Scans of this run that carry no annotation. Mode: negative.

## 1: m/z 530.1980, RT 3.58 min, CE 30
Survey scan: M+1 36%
59.0138	100
61.9884	16
80.9628	16
87.0488	14
114.1082	14
157.8893	13
301.2177	53

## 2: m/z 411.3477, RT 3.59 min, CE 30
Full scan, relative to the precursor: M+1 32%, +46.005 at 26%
59.0138	12
69.7931	5
276.4020	5
281.4856	5
393.3390	6
411.3534	100

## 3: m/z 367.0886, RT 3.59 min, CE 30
241.1601	30
323.2593	30
367.0888	100

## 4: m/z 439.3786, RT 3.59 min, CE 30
59.0140	20
301.2195	17
382.2188	12
395.2932	56
439.3835	100

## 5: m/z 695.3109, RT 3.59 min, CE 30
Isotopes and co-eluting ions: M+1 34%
140.9534	2
145.1808	2
214.7768	2
301.2184	9
302.2215	6
393.1803	2
436.4631	2
653.3083	3
695.3116	100

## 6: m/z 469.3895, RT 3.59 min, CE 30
57.0346	14
59.0139	37
108.9823	14
131.1695	15
145.0510	24
355.2847	15
451.3822	18
469.3960	100

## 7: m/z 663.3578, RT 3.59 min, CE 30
95.3949	8
100.8004	10
115.3155	7
199.3679	8
257.2280	19
301.2177	100
387.4289	8

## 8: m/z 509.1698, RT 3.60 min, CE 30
59.0138	12
65.0983	6
70.9906	6
197.9263	6
293.0715	13
425.0795	34
493.1409	100
509.1699	27

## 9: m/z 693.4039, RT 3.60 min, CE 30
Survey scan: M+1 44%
136.9061	6
219.0515	41
257.2285	20
301.2176	100
302.2210	6
391.1808	20
537.2102	6

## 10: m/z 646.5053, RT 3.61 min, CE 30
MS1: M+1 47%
203.1811	4
257.2272	21
301.2174	100
301.2616	3
302.2210	6

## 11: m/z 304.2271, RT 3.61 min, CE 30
52.1609	17
59.0136	36
78.6234	16
95.5818	14
127.5340	14
158.9252	16
304.2257	100

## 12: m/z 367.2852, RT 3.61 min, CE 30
59.0137	42
72.0001	28
78.9231	26
342.6734	30
367.2810	100

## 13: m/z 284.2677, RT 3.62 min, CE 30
67.1235	7
87.0084	11
108.3230	9
284.2678	100

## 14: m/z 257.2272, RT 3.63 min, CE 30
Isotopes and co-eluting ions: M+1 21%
57.0346	11
87.0093	13
92.9607	11
137.0617	13
153.0924	17
197.0821	11
213.1143	14
239.0924	14
239.1254	15
257.2311	100

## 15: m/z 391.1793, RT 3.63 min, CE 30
59.0138	32
155.0727	11
155.8183	11
219.0508	100
270.7842	11

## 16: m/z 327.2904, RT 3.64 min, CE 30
59.0139	14
75.0088	14
75.0972	6
91.8578	6
135.9494	7
309.2437	15
327.2927	100

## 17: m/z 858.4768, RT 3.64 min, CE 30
109.9387	21
123.8519	18
152.1662	17
281.2485	100
301.2195	29
478.2953	19
820.6120	21

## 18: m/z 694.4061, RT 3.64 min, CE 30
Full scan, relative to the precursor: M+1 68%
88.9534	72
109.1009	77
273.7167	71
301.2198	95
302.2217	87
342.8552	65
614.5827	61
653.2952	100

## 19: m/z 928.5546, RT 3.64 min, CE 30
101.9815	27
154.8438	22
279.2344	31
281.2491	100
365.2005	27
389.1395	24
854.5219	95

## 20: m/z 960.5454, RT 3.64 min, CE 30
269.2497	15
281.2482	100
905.5021	15
907.3267	18

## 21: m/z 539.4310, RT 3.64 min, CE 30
59.0136	93
87.0086	47
158.0344	58
479.4077	65
523.4455	60
539.4275	100

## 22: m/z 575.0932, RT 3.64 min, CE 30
61.9884	22
99.0451	22
284.9758	100
295.2636	19
301.2169	40
353.0389	53
416.1857	17
438.8349	18

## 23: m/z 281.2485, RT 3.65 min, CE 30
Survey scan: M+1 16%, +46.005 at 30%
251.5459	1
281.2486	100

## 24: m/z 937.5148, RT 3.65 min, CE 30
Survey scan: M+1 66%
257.2283	20
301.2172	100
302.2231	4
929.6604	4
937.5193	12

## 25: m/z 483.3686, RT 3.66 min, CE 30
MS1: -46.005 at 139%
59.0138	67
75.8794	21
138.9715	19
423.3848	36
483.3642	100

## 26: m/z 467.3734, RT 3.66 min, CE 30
59.0139	3
140.0120	3
196.0375	12
197.0423	3
269.2487	35
270.2521	100
449.3623	2
467.3760	17

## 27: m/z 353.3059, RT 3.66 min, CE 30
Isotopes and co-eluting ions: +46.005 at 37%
129.0129	7
198.0574	10
225.9684	7
353.3110	100

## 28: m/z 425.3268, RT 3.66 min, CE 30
59.0138	35
296.1996	16
394.1134	17
425.3304	100

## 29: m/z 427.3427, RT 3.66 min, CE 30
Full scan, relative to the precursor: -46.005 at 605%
51.4673	18
54.4783	18
59.0138	52
128.1536	22
130.2586	21
258.4334	21
427.3476	100

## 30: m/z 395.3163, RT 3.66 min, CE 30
75.7180	22
95.5932	23
395.3133	100

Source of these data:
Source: Caenorhabditis elegans
Acquired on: Thermo Orbitrap ID-X Tribrid
Study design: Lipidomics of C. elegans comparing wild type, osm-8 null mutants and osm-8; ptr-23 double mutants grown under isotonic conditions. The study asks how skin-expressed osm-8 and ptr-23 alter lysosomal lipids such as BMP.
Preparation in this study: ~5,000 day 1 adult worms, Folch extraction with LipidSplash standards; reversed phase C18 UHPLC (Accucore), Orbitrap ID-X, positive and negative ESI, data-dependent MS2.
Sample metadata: genotype: wild type; time: day 1 adult; method: negative mode lipidomics, C18; material: whole worms (day 1 adults); medium: NGM plates with OP50, 51 mM NaCl
Title: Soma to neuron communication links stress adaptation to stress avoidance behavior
